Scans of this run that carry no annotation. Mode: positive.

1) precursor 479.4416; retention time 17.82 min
173.0760: 15%; 198.9737: 18%; 218.0990: 15%; 225.1438: 17%; 229.0648: 14%; 304.9125: 15%; 321.3292: 14%; 355.2202: 43%; 364.7399: 15%; 379.2822: 51%; 380.2931: 19%; 415.1990: 15%; 460.4355: 15%; 461.4286: 37%; 462.4296: 25%; 476.2990: 17%; 477.2202: 15%; 479.4354: 100%

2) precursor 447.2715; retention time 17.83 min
99.8892: 9%; 111.1209: 8%; 183.1100: 7%; 217.1921: 9%; 222.9733: 7%; 244.0757: 9%; 275.2878: 8%; 277.1733: 8%; 297.3082: 7%; 312.0301: 8%; 331.2821: 10%; 376.7737: 8%; 377.8253: 8%; 378.2664: 9%; 379.2786: 100%; 380.2848: 24%; 381.2892: 11%; 445.2737: 20%

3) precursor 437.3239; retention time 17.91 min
156.1217: 5%; 156.8537: 5%; 173.0500: 5%; 179.1749: 5%; 283.2923: 7%; 304.1418: 7%; 318.1701: 6%; 339.3493: 7%; 340.3451: 7%; 357.3543: 19%; 358.3636: 9%; 359.3613: 5%; 372.3668: 6%; 393.2332: 5%; 420.3619: 5%; 421.3868: 5%; 422.3557: 6%; 437.3215: 100%

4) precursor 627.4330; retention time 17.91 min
217.1248: 7%; 311.2964: 17%; 323.7503: 8%; 325.2110: 100%; 326.2140: 13%; 340.3618: 17%; 341.3587: 12%; 343.2188: 6%; 344.1438: 7%; 349.0731: 6%; 350.0667: 7%; 413.2430: 6%; 474.2905: 7%; 520.5178: 8%; 624.6255: 16%; 625.6323: 8%; 625.6483: 11%; 627.4376: 69%

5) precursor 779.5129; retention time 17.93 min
131.0879: 11%; 173.0710: 9%; 175.1352: 11%; 307.1587: 9%; 357.2305: 10%; 454.3069: 10%; 463.4349: 9%; 465.2877: 10%; 476.3040: 9%; 482.3216: 9%; 500.1868: 11%; 605.3784: 9%; 633.4879: 9%; 657.4193: 8%; 685.0308: 10%; 775.7010: 10%; 777.6567: 12%; 779.5146: 100%

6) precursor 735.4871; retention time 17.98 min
226.9487: 9%; 291.1091: 8%; 325.2198: 8%; 355.2739: 9%; 362.9262: 18%; 385.6848: 7%; 417.2306: 7%; 430.9113: 8%; 455.3094: 8%; 511.1887: 7%; 519.2618: 9%; 528.6878: 10%; 563.8935: 8%; 635.4141: 9%; 672.3391: 9%; 726.0251: 9%; 732.7549: 7%; 735.4840: 100%

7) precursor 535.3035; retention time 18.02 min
188.9897: 3%; 243.9385: 3%; 265.9632: 3%; 267.1359: 3%; 272.0967: 3%; 337.6549: 3%; 339.1488: 3%; 343.2922: 3%; 421.7459: 3%; 444.4715: 3%; 452.0988: 3%; 465.3600: 3%; 490.3008: 3%; 500.7426: 4%; 521.2167: 3%; 531.4493: 4%; 533.2586: 3%; 535.3005: 100%

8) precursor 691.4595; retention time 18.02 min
128.9545: 7%; 153.1688: 8%; 259.9438: 8%; 287.0846: 7%; 297.2905: 7%; 351.1172: 8%; 367.0852: 8%; 375.1908: 8%; 382.9797: 9%; 461.7647: 7%; 525.2321: 8%; 554.1790: 7%; 557.2815: 20%; 593.9146: 7%; 658.6182: 8%; 685.4727: 7%; 688.5557: 8%; 691.4553: 100%

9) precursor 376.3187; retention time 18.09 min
51.9042: 10%; 67.0020: 14%; 128.9548: 10%; 163.0890: 8%; 238.9077: 7%; 243.2867: 11%; 243.7589: 10%; 247.1514: 9%; 253.2082: 9%; 261.1299: 8%; 306.1483: 11%; 309.2065: 10%; 324.1915: 7%; 366.1449: 9%; 374.2170: 8%; 376.3161: 100%

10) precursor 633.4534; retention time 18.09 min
82.8846: 10%; 158.9596: 16%; 217.0976: 8%; 226.9506: 17%; 277.2166: 8%; 281.1341: 9%; 294.9589: 7%; 302.9078: 7%; 362.9207: 12%; 363.9507: 11%; 377.3073: 7%; 484.3787: 7%; 572.9946: 8%; 598.4064: 8%; 603.0455: 8%; 630.3217: 9%; 630.7864: 8%; 633.4514: 100%

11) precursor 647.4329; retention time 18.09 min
158.9647: 13%; 226.9520: 10%; 294.9489: 9%; 336.2383: 9%; 340.1070: 11%; 345.2725: 6%; 351.2487: 7%; 378.9096: 7%; 442.9131: 7%; 560.1515: 7%; 588.2546: 6%; 592.1228: 7%; 613.3876: 8%; 625.3845: 7%; 644.8656: 8%; 645.4355: 9%; 645.5604: 6%; 647.4335: 100%

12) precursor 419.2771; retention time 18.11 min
150.0306: 5%; 186.9953: 6%; 205.0817: 5%; 217.1687: 5%; 284.0045: 6%; 333.0996: 6%; 349.1857: 11%; 350.1853: 7%; 353.2058: 5%; 358.1982: 5%; 366.1219: 6%; 375.2533: 6%; 379.2892: 5%; 381.7546: 6%; 416.2713: 7%; 416.3241: 6%; 416.7855: 7%; 419.2745: 100%

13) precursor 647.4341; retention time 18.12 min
129.9806: 6%; 158.9597: 7%; 214.1145: 7%; 215.2110: 6%; 217.0983: 6%; 226.9473: 7%; 253.1039: 6%; 265.9602: 6%; 294.9406: 10%; 447.8862: 6%; 491.4370: 6%; 495.3160: 6%; 507.1194: 6%; 511.2018: 6%; 601.4285: 7%; 643.5569: 6%; 645.3629: 6%; 647.4300: 100%

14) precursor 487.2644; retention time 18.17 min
145.9671: 7%; 226.9496: 5%; 311.8545: 8%; 327.9182: 5%; 341.2935: 5%; 346.3902: 8%; 353.2545: 6%; 362.9489: 6%; 403.0547: 5%; 413.4054: 5%; 418.3734: 5%; 418.8255: 7%; 419.2761: 100%; 419.4285: 7%; 420.2792: 29%; 421.3179: 5%; 453.2559: 6%; 487.2608: 5%

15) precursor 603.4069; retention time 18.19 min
124.8362: 7%; 167.0112: 9%; 184.8890: 8%; 189.9351: 10%; 224.0325: 8%; 236.2079: 8%; 261.1200: 8%; 313.2206: 8%; 340.3526: 7%; 379.3200: 11%; 391.2310: 8%; 468.3151: 13%; 469.9316: 10%; 513.3592: 8%; 545.3924: 7%; 586.5657: 8%; 591.2991: 12%; 603.4033: 100%

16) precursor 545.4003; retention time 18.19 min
107.9671: 8%; 120.9771: 9%; 135.0043: 7%; 137.0610: 8%; 158.9520: 8%; 208.0000: 7%; 259.0913: 8%; 302.9116: 8%; 305.2085: 8%; 331.2530: 9%; 337.2789: 8%; 368.9490: 7%; 420.0031: 7%; 455.9332: 8%; 543.3630: 12%; 543.3804: 8%; 543.3929: 11%; 545.3975: 100%

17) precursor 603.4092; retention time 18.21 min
130.0715: 7%; 173.0847: 7%; 217.1095: 7%; 226.9461: 7%; 270.9891: 7%; 337.1479: 6%; 373.1442: 7%; 401.9594: 8%; 453.3749: 6%; 468.2986: 6%; 468.3314: 7%; 514.3797: 7%; 544.1716: 7%; 565.4070: 9%; 599.8731: 7%; 600.4290: 8%; 600.5948: 6%; 603.4083: 100%

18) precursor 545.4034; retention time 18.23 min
120.0683: 9%; 135.0001: 7%; 195.0005: 7%; 226.9557: 8%; 243.1130: 10%; 298.1189: 7%; 306.8871: 9%; 325.0701: 7%; 343.1308: 11%; 381.3077: 8%; 413.2639: 8%; 485.0360: 7%; 485.3429: 7%; 487.5026: 7%; 496.4066: 7%; 532.4744: 9%; 543.2987: 7%; 545.4015: 100%

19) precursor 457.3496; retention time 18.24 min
270.0069: 7%; 281.8387: 9%; 316.8584: 8%; 335.1043: 7%; 345.2059: 7%; 367.7805: 8%; 383.1794: 7%; 392.9971: 8%; 398.3536: 8%; 413.1911: 7%; 424.7977: 8%; 437.4179: 9%; 439.3234: 11%; 454.7827: 10%; 455.3156: 34%; 455.3579: 8%; 455.8402: 9%; 457.3512: 100%

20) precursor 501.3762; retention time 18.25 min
92.0658: 5%; 137.0258: 5%; 173.0812: 5%; 197.9670: 6%; 226.9477: 31%; 228.1048: 6%; 294.9421: 7%; 362.9255: 6%; 368.9482: 6%; 378.2152: 5%; 381.1005: 6%; 421.0920: 6%; 437.2462: 11%; 467.3369: 5%; 498.3742: 7%; 498.7935: 6%; 499.3490: 10%; 501.3724: 100%

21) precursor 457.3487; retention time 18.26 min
82.8844: 5%; 181.1247: 6%; 228.7816: 6%; 255.9352: 9%; 256.1996: 7%; 269.7935: 7%; 320.8841: 7%; 363.7370: 6%; 388.2440: 7%; 393.2173: 6%; 400.8588: 6%; 421.8520: 6%; 451.8362: 6%; 453.2037: 6%; 455.2629: 15%; 455.3077: 25%; 455.4375: 9%; 457.3475: 100%

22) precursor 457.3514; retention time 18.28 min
125.0920: 4%; 158.9720: 4%; 215.0851: 4%; 298.9231: 4%; 304.2563: 3%; 317.6803: 5%; 333.1609: 5%; 358.1375: 3%; 438.4126: 5%; 441.4726: 5%; 442.3470: 4%; 444.2957: 4%; 452.2642: 4%; 454.3412: 4%; 454.4085: 3%; 455.2690: 8%; 455.3103: 20%; 457.3473: 100%

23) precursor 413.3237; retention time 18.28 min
184.1509: 6%; 207.1387: 5%; 211.9153: 7%; 212.0631: 5%; 247.9903: 5%; 330.8545: 6%; 332.1155: 5%; 346.3378: 5%; 347.0716: 5%; 349.1995: 5%; 372.1632: 8%; 395.3000: 5%; 396.3335: 6%; 410.3229: 5%; 411.1619: 5%; 411.2709: 5%; 411.3258: 7%; 413.3226: 100%

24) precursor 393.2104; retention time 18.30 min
157.0963: 8%; 177.1053: 8%; 195.1245: 9%; 213.1627: 8%; 226.9520: 6%; 235.1564: 7%; 259.1261: 6%; 267.9660: 7%; 276.9243: 7%; 323.1951: 6%; 331.1702: 6%; 333.8621: 7%; 335.0305: 7%; 340.2896: 6%; 355.3628: 6%; 365.2570: 6%; 379.3232: 8%; 393.2079: 100%

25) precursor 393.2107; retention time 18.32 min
139.1142: 4%; 173.0917: 4%; 213.1133: 5%; 226.9490: 6%; 261.1677: 4%; 331.2635: 4%; 332.2638: 4%; 337.1393: 6%; 341.9768: 5%; 345.2444: 4%; 361.8870: 4%; 375.3051: 10%; 376.3108: 6%; 377.3078: 7%; 391.2121: 6%; 391.2805: 7%; 391.3346: 4%; 393.2071: 100%

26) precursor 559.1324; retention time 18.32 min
144.9682: 5%; 216.9131: 4%; 239.1285: 5%; 319.2071: 5%; 341.1161: 5%; 397.2012: 6%; 405.2743: 5%; 421.1493: 5%; 423.4028: 5%; 461.3797: 5%; 487.4748: 5%; 490.5821: 6%; 532.9689: 5%; 545.3588: 6%; 556.3242: 4%; 556.6882: 5%; 557.3929: 12%; 559.1297: 100%

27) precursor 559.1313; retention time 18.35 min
129.9880: 9%; 307.2106: 4%; 381.9054: 4%; 389.2566: 4%; 449.6898: 4%; 492.7314: 5%; 505.6716: 4%; 520.9986: 5%; 532.7578: 5%; 540.7256: 4%; 543.5153: 6%; 548.9811: 4%; 551.8574: 6%; 555.3395: 4%; 555.8619: 6%; 556.3651: 5%; 556.8688: 5%; 559.1288: 100%

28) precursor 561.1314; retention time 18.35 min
129.9844: 6%; 155.0143: 6%; 184.8834: 7%; 262.9011: 5%; 274.9506: 7%; 276.1598: 6%; 287.1149: 5%; 315.7142: 6%; 358.6986: 5%; 397.2608: 6%; 405.3345: 6%; 429.2837: 5%; 455.3292: 5%; 490.8644: 5%; 520.9396: 6%; 559.1290: 100%; 559.3783: 58%; 561.1312: 42%

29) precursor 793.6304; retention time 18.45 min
135.0023: 8%; 150.0911: 10%; 158.9642: 14%; 178.1246: 9%; 206.1495: 12%; 221.1740: 26%; 222.1843: 20%; 226.9545: 12%; 236.1702: 12%; 248.1634: 12%; 250.1784: 59%; 251.1790: 12%; 266.1731: 18%; 362.3102: 17%; 406.2946: 19%; 408.3097: 100%; 409.3128: 15%; 791.7291: 23%

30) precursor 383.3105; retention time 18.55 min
116.0591: 8%; 161.1354: 11%; 175.1566: 9%; 255.7835: 10%; 284.7735: 8%; 317.2059: 11%; 325.2211: 9%; 339.2233: 10%; 346.8501: 12%; 355.9910: 8%; 367.3301: 5%; 381.2614: 8%; 381.3002: 15%; 383.3107: 100%

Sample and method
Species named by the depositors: Microbial and fungal isolates from lichen
MS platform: maXis
Study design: Microbial isolates (bacteria, fungi, cyanobacteria) were cultured from a Peltigera hymenina lichen on different agar media and extracted for LC-MS/MS. The data were co-networked with lichen scrape spectra to assign molecules to producer microbes.
Sample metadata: material: agar culture extract
Title: Lichen isolates
Accession: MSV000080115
